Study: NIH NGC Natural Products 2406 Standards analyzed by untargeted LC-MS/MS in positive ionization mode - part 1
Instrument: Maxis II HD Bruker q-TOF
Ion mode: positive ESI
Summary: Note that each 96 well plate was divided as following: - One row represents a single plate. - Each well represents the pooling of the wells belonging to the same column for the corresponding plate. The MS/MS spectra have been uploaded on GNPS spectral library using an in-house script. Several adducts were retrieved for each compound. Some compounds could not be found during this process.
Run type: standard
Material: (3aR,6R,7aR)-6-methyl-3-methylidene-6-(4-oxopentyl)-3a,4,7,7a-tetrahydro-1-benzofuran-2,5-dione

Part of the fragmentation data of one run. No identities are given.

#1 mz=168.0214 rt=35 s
153.007 7
142.015 11
139.018 9
138.994 7
138.021 12
120.979 13
113.002 6
111.005 12
110.001 20
109.014 22
108.017 60
102.999 9
101.998 23
100.990 17
100.976 9
100.002 100
99.011 10
92.992 8
90.997 7
87.022 7

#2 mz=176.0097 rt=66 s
146.137 5
116.008 27
95.011 100
86.993 12

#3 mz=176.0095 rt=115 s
125.007 7
118.001 9
116.005 5
113.022 9
107.987 9
107.003 7
104.015 74
99.004 10
95.999 19
95.009 100
86.996 8
86.006 32
77.988 34

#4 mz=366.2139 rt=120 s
246.114 15
187.122 9
169.123 100
151.114 49
133.103 14
133.087 8
125.100 21
123.117 30
109.099 9
105.055 28
99.076 10
98.972 8
98.106 14
97.027 11
93.069 24
87.047 16
86.068 8
85.030 23
83.082 17
81.057 10
81.033 11
79.055 20

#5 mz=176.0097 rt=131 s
146.008 7
125.008 11
116.007 34
109.057 4
108.005 8
105.012 5
104.016 54
95.009 100
86.993 14
86.005 25

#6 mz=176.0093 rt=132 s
125.008 16
120.960 11
116.992 5
116.006 47
107.000 7
104.015 65
95.010 100
94.984 17
86.006 76

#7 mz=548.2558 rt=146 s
416.686 14
416.188 40
339.115 8
322.103 8
321.102 41
303.088 11
302.129 26
293.122 100
284.117 43
277.113 15
266.149 8
265.143 8
248.137 8
247.133 8
202.131 8
201.127 17
189.091 13
187.114 7
161.056 8
159.116 12
144.088 7
143.085 17

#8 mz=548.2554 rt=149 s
416.692 12
416.187 24
339.111 7
321.101 43
303.088 7
302.127 15
293.123 100
284.119 38
283.176 7
281.072 9
277.111 11
275.109 8
266.148 8
265.142 9
248.136 7
247.136 12
229.122 7
202.132 12
201.130 19
189.091 8
159.117 16
143.087 17

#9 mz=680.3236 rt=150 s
417.193 7
416.689 21
416.187 83
339.120 6
322.104 14
321.100 50
311.114 8
303.095 8
302.129 22
293.122 100
285.122 7
284.118 43
281.069 8
277.113 24
275.109 10
266.106 7
240.132 6
201.127 16
161.055 7
145.017 6
143.089 13
135.119 6

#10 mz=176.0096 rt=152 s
138.973 6
136.959 9
132.041 10
126.012 21
116.007 38
108.011 7
105.999 10
104.014 60
100.072 10
96.002 42
95.009 100
87.008 10
86.993 10
86.005 23
77.990 9

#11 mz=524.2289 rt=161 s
442.154 11
441.155 57
423.144 3
395.147 30
385.096 21
368.092 5
367.082 34
341.089 2
340.085 11
339.086 100
311.093 18
297.084 3
296.060 2
257.074 4
255.104 3
187.077 3
180.074 4
179.071 54
152.079 4
151.077 17
139.077 3
84.081 6

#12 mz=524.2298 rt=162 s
442.151 5
441.154 59
396.163 6
395.148 24
386.107 5
385.093 18
367.083 32
340.088 18
339.087 84
311.093 12
308.071 3
287.093 3
253.054 4
225.068 5
193.053 6
180.073 11
179.071 100
165.058 4
152.080 9
151.075 13
148.053 3
133.028 3

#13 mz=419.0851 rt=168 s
391.055 14
360.935 7
349.059 37
331.049 68
314.042 15
313.041 21
311.067 23
307.983 8
302.058 6
295.035 7
294.960 6
245.038 7
237.023 6
209.010 8
203.177 8
195.040 8
148.051 16
147.045 100
134.034 6
120.053 20
119.050 39
91.051 6

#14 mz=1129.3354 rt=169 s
565.173 4
310.097 1
309.098 13
291.088 6
259.095 4
258.084 7
257.082 41
165.054 3
148.048 6
147.044 100
137.024 5
119.049 4
107.050 2

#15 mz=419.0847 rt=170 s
349.056 27
343.055 12
335.752 11
333.066 10
332.055 25
331.044 24
315.048 48
312.072 15
303.050 19
297.048 26
295.022 10
257.031 13
237.025 10
227.023 24
221.048 20
209.013 18
197.033 15
148.051 16
147.045 100
119.048 73
91.054 12
79.020 16

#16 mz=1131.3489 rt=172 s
566.167 1
565.173 6
310.104 2
309.099 9
291.087 3
259.096 21
258.086 18
257.081 71
239.072 2
166.058 1
165.055 6
153.053 3
149.054 1
148.047 11
147.044 100
137.023 7
135.043 1
119.048 3
108.053 2
107.049 12
107.028 2
97.028 1

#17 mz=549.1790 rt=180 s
454.159 3
453.156 23
436.150 10
435.148 35
425.161 3
417.136 6
382.098 3
381.097 22
377.110 3
364.092 20
363.090 100
345.078 19
317.088 4
309.037 4
301.111 3
285.113 5
245.044 6
232.071 4
231.066 21
205.082 3
189.018 3
161.023 4

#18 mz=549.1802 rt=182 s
454.156 25
453.150 32
435.148 98
435.097 7
407.078 10
381.099 28
379.152 9
365.100 17
364.091 40
363.087 100
345.078 23
319.125 14
303.130 17
285.117 11
251.061 9
245.044 8
232.061 16
231.066 49
189.021 8
187.037 10
135.076 10
78.029 8

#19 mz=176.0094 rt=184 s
118.056 5
116.004 50
111.120 4
104.016 69
97.007 6
95.998 10
95.010 100
87.996 9
86.003 59
78.992 11

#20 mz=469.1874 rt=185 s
469.188 100
451.179 28
423.179 14
397.139 18
395.115 36
393.134 32
365.099 19
353.108 15
351.089 22
343.046 20
323.064 25
303.121 14
301.120 22
295.062 15
219.073 26
207.028 28
205.015 29
203.031 15
193.017 20
179.074 14
161.024 23
81.033 15

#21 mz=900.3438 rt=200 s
456.173 31
455.171 100
437.159 14
406.141 10
405.137 21
350.074 6
349.069 28
327.080 6
321.073 6
289.046 6
203.036 7
193.085 6
192.078 31
191.072 10
180.084 9
179.073 7
177.053 6
167.070 6
161.061 27
160.049 8
133.065 8
131.047 5

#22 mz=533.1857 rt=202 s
456.171 24
455.172 100
405.132 40
349.074 19
245.084 10
242.125 18
217.088 11
211.103 8
203.038 17
192.074 15
180.076 8
178.064 12
177.092 16
177.055 21
170.084 8
161.059 30
149.057 9
143.053 9
137.022 8
132.054 31
131.047 32
119.089 9

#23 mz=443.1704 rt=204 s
443.172 100
425.164 7
395.113 3
372.124 10
371.114 7
358.105 5
357.099 28
356.089 3
342.110 3
342.075 6
341.102 8
341.066 5
339.087 6
327.051 4
313.071 3
311.095 4
197.047 6
181.087 5
180.039 3
179.035 19
151.040 3
149.024 5

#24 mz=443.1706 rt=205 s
443.174 100
425.161 9
372.119 16
371.118 7
358.107 11
357.100 42
343.123 6
342.112 9
342.078 7
341.098 5
341.068 5
339.089 13
327.055 6
313.074 10
311.089 5
295.065 5
221.078 5
197.049 8
180.040 6
179.037 29
151.080 6
149.025 5

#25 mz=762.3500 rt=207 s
375.175 1
374.171 17
373.168 100
355.158 2
331.120 1
317.107 2
314.149 2
313.147 10
295.135 6
272.106 1
271.099 12
260.101 1
259.098 8
258.089 2
257.083 14
243.104 3
233.045 2
229.088 5
219.031 3
217.051 13
204.039 2
203.036 19

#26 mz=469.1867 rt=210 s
469.189 71
451.180 13
438.168 15
437.163 77
419.152 5
380.125 6
379.122 39
366.109 20
365.105 100
361.111 7
353.107 5
348.097 5
347.095 23
339.090 9
329.084 5
311.058 6
249.081 6
231.067 28
213.057 17
189.020 8
177.019 5
135.081 9

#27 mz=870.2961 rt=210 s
427.145 2
411.138 3
410.136 20
409.132 100
383.144 2
382.140 12
381.137 57
378.107 2
377.109 1
366.113 1
363.125 1
363.090 1
351.091 2
349.111 1
259.064 1
231.067 2
192.077 1
191.072 10
178.064 2

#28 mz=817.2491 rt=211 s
411.145 2
410.134 18
409.133 100
394.105 3
381.135 7
379.085 5
378.111 18
377.108 10
364.086 2
363.089 18
363.050 1
362.082 5
350.115 2
349.110 9
347.052 1
335.095 3
334.086 3
333.116 2
319.060 3
309.077 2
191.071 3
189.057 2

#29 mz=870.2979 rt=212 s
483.101 2
437.160 1
427.134 2
411.142 2
410.135 21
409.131 100
409.056 2
383.150 2
382.138 8
381.134 46
378.107 2
377.111 2
363.091 2
353.139 3
351.088 2
350.117 1
339.084 2
259.063 2
231.069 3
216.043 1
191.071 10
135.043 1

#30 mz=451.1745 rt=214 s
451.176 79
435.142 50
433.162 15
397.133 34
391.116 14
379.120 94
379.085 38
361.071 30
351.086 33
349.065 12
337.072 61
313.065 13
309.042 100
295.060 15
249.076 12
232.067 11
231.066 28
217.028 11
213.056 34
203.073 14
135.082 25
117.070 15

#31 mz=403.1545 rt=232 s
403.159 100
388.128 4
385.149 6
361.111 7
357.151 3
356.108 5
355.089 3
354.824 3
349.104 13
348.117 2
341.110 3
321.081 5
309.081 4
295.063 4
289.093 3
283.266 12
267.064 3
259.114 4
249.089 3
209.113 3
145.028 3
133.052 2

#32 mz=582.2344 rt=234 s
565.212 28
497.149 23
479.136 11
306.112 79
305.105 20
291.089 49
274.082 8
273.079 17
261.114 100
260.104 9
259.097 12
259.065 14
245.084 24
231.069 20
229.086 12
220.038 13
219.068 42
205.051 59
201.092 12
199.077 10
183.033 9
135.046 14

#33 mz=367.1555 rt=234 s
352.105 6
351.089 5
309.117 4
300.102 6
300.076 4
299.093 100
299.013 5
284.071 20
283.063 23
259.135 7
255.066 13
240.041 5
238.065 6
226.067 7
201.059 4
195.859 4
163.006 6
153.072 4
151.041 4
121.027 4
115.054 5
93.068 4

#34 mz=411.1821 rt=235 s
411.184 100
396.159 12
395.151 3
382.142 8
381.136 36
366.113 2
363.127 3
355.084 2
353.140 5
353.101 4
325.145 2
325.071 2
297.077 2
282.127 6
217.088 7
205.052 4
181.051 3
179.071 2
178.063 3
175.039 4
163.040 9
133.030 3

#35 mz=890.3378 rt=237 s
451.180 3
437.158 4
420.157 9
419.151 79
408.151 8
407.152 100
392.152 3
391.152 5
389.137 3
352.088 3
351.092 29
338.083 4
323.095 12
303.126 4
295.099 2
286.115 15
285.113 67
217.123 4
137.024 16
135.046 4
109.062 3
81.070 3

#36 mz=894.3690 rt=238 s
659.699 1
459.142 4
439.179 1
435.127 2
429.131 4
409.156 4
408.153 24
407.149 100
407.069 1
389.138 2
364.094 1
352.091 5
351.086 16
338.079 2
323.093 6
310.086 1
269.118 1
240.118 1
161.061 1
149.027 1
137.024 18

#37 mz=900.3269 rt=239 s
462.759 1
462.159 4
461.163 13
445.143 1
432.147 2
431.140 8
430.135 35
429.132 100
429.040 2
419.140 1
415.106 2
414.119 2
407.147 1
395.186 1
374.082 4
374.045 1
373.068 8
362.081 1
285.109 2
227.116 1

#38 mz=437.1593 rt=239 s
437.162 15
419.146 16
407.143 11
364.045 10
363.173 10
346.085 8
331.136 9
323.094 10
302.091 8
285.109 100
266.068 10
259.085 9
225.058 9
222.047 12
203.039 11
202.052 13
196.091 9
191.070 10
144.053 10
142.040 10
137.027 22
123.047 8

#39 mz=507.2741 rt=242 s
398.246 45
397.234 100
397.135 6
387.217 32
371.219 26
226.192 6
225.188 25
215.071 42
206.052 14
205.199 6
205.049 72
188.080 7
188.041 9
187.040 72
183.176 14
174.063 17
173.061 75
163.042 32
159.054 10
155.063 8
147.037 9
85.104 6

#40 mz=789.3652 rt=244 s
670.309 9
669.311 41
653.319 9
651.300 6
549.245 5
541.258 11
531.237 16
439.246 15
413.232 24
395.221 8
362.109 17
361.108 100
349.071 9
346.119 11
345.112 59
293.082 8
269.085 8
251.068 7
243.069 7
215.071 13
215.035 9
131.049 5

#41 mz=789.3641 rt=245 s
670.323 15
669.305 38
541.251 17
531.240 22
455.146 13
440.256 12
439.250 25
414.235 17
413.232 51
362.109 37
361.109 100
349.074 16
346.116 14
345.112 65
307.057 10
293.082 10
269.082 23
267.061 13
265.050 11
251.071 10
215.068 14
107.049 11

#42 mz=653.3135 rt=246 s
567.268 3
534.254 3
491.204 2
482.353 2
481.359 5
372.442 2
351.085 3
346.118 22
345.114 100
333.085 4
327.106 3
267.067 5
223.077 3
213.108 2
200.072 4
194.075 2
183.083 3
155.092 2
147.042 6
133.063 2
131.049 2
125.102 2

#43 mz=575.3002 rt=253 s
465.265 17
456.247 9
455.244 50
440.256 11
439.248 75
438.233 26
437.231 100
421.237 10
419.221 25
283.063 9
279.062 6
270.087 6
269.082 8
267.065 12
266.055 5
257.046 10
243.063 12
241.051 27
215.070 18
187.036 6
163.038 32
131.048 6

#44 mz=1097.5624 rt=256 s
550.289 4
549.286 13
440.250 10
439.246 32
430.229 20
429.227 84
414.236 20
413.231 95
412.220 29
411.216 100
395.220 14
394.208 5
393.206 16
269.079 11
243.066 8
241.089 4
241.049 13
215.071 27
187.038 6
173.059 4
163.040 23
131.049 8

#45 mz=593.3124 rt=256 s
484.283 5
483.274 30
465.258 5
458.263 11
457.259 75
457.195 5
441.256 4
440.250 15
439.248 100
422.240 7
421.238 26
285.077 4
267.066 7
259.061 5
247.065 3
241.050 13
231.066 22
213.053 4
189.051 5
187.038 4
163.039 22
119.049 3

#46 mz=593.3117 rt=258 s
483.275 22
458.262 12
457.259 88
440.253 20
439.249 100
439.197 4
422.247 5
421.241 12
337.237 4
311.097 4
285.071 8
267.065 5
259.061 6
242.059 6
241.050 20
231.066 19
190.059 3
189.054 6
187.039 10
185.061 4
163.039 34
147.044 9

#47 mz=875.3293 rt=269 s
845.305 7
844.305 50
843.302 100
830.318 5
829.318 11
826.297 12
825.304 18
797.309 4
787.236 8
769.233 8
723.215 4
447.176 12
408.154 8
407.151 43
352.091 8
351.085 29
333.077 5
325.103 4
323.095 11
285.111 9
231.067 9
137.022 20

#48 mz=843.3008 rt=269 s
843.302 100
825.289 11
797.300 6
788.240 5
787.240 15
769.296 3
769.233 8
731.185 5
719.170 4
713.166 5
447.181 14
408.153 15
407.148 62
352.091 12
351.084 36
338.078 7
324.092 3
323.091 17
285.109 4
231.065 5
161.058 3
137.022 30

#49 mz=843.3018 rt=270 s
843.302 100
825.290 14
797.303 6
788.245 6
787.239 9
770.238 6
769.231 9
731.173 8
719.183 5
718.168 5
447.181 15
408.150 21
407.148 74
391.118 6
352.091 10
351.088 45
323.090 19
285.112 7
231.068 7
215.035 6
161.060 5
137.023 42

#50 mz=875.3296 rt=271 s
845.323 25
844.310 64
843.298 100
843.167 11
830.319 21
826.299 19
825.286 59
788.250 13
787.250 22
741.246 25
731.182 12
713.143 13
685.175 18
447.191 22
408.151 26
407.146 86
381.164 11
351.087 55
249.091 12
231.065 16
191.021 12
137.023 38

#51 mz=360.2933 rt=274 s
282.281 71
265.247 10
247.242 26
240.271 9
240.231 8
223.239 7
205.194 8
184.175 11
177.166 26
164.077 11
163.142 7
163.079 7
151.148 10
141.126 8
107.078 11
95.087 10
86.060 16
84.031 7
83.085 8
81.019 12
79.020 100
78.999 9

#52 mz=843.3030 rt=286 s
843.298 100
826.282 9
825.286 22
783.284 18
769.226 12
719.159 7
718.168 9
583.152 7
432.153 16
431.146 81
408.151 26
407.144 91
351.084 45
338.077 8
324.091 6
323.091 20
285.112 10
283.021 8
213.055 7
205.085 9
163.037 8
137.022 49

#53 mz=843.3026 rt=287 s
843.297 35
826.282 8
825.279 17
783.263 12
769.217 6
733.267 4
510.100 4
509.082 7
432.145 23
431.142 100
408.139 8
407.142 31
389.129 5
351.087 8
323.085 4
285.109 7
283.019 5
231.060 6
205.084 4
189.049 5
161.025 5
137.021 10

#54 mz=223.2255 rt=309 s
213.965 9
206.198 29
185.966 13
150.136 100
149.134 20
136.121 20
123.118 18
121.103 8
120.093 11
118.944 9
108.088 11
107.088 46
105.072 14
105.044 24
96.936 9
94.075 13
93.069 16
91.052 11
82.075 14
81.066 30
80.056 12
79.054 20

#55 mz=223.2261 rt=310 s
213.966 10
206.202 16
205.201 10
156.932 19
155.956 8
150.137 100
149.134 38
136.922 10
124.118 11
123.116 7
122.106 23
121.100 9
110.105 24
108.091 22
107.086 48
107.061 10
106.992 14
106.075 31
94.073 18
93.076 16
81.069 20
77.042 11

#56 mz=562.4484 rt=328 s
562.444 68
518.457 2
500.443 1
335.100 1
324.318 2
322.306 2
299.316 5
298.309 42
297.338 1
297.266 1
283.317 19
282.314 100
253.151 2
175.110 2
147.117 2
133.097 1
84.045 1

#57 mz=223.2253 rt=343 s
223.226 24
206.197 28
151.139 10
150.137 100
149.131 75
135.116 43
124.122 18
122.102 11
121.100 10
120.089 16
120.062 10
109.101 12
108.091 26
107.085 30
96.050 11
95.050 15
94.070 15
93.068 29
91.049 10
80.059 20
79.052 15
77.044 16

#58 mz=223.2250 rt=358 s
206.197 37
150.135 100
149.133 13
136.120 15
119.060 6
110.102 11
109.103 7
107.085 49
106.074 7
105.048 22
95.083 6
95.048 3
94.073 12
93.070 20
92.058 20
91.053 16
86.060 3
83.087 10
82.074 6
79.053 7
77.039 9

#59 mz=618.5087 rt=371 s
618.511 100
601.511 1
379.373 3
378.373 4
355.379 16
354.372 51
352.398 2
339.383 16
338.379 78
338.298 2
338.247 2
179.888 1
175.116 2
171.081 1
159.081 2
141.150 1
133.062 1
123.083 2
110.063 2
97.101 3
85.101 3
84.080 3

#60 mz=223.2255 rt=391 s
223.226 13
206.206 7
164.150 4
150.139 100
149.132 39
147.112 4
136.125 3
135.118 5
124.125 5
121.101 25
121.047 4
114.947 3
109.100 9
109.065 7
108.089 11
107.085 11
95.087 12
95.054 5
94.074 19
93.072 23
92.062 5
81.071 9

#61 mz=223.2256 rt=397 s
206.198 20
163.148 8
150.136 100
149.133 42
138.132 8
136.123 14
122.102 13
121.105 9
119.089 8
119.062 8
109.058 9
108.087 9
107.087 36
105.071 8
105.045 8
97.102 10
96.936 8
93.073 24
91.052 15
87.120 9
81.068 8
79.057 31

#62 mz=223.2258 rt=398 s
206.199 49
164.140 7
150.137 100
149.135 46
136.121 8
124.116 13
122.105 10
121.100 22
120.087 8
110.104 7
109.100 8
108.089 24
106.074 13
106.047 8
105.069 13
105.048 12
105.027 8
93.071 51
91.054 35
82.072 6
81.071 18
80.056 7

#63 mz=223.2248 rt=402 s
206.204 56
155.974 11
151.139 10
150.137 100
149.133 72
124.125 23
123.114 9
122.104 28
119.084 11
119.066 8
110.098 10
107.087 52
106.075 15
105.070 22
105.042 12
96.088 15
95.085 18
94.079 13
93.068 14
91.055 30
81.070 39
79.875 17
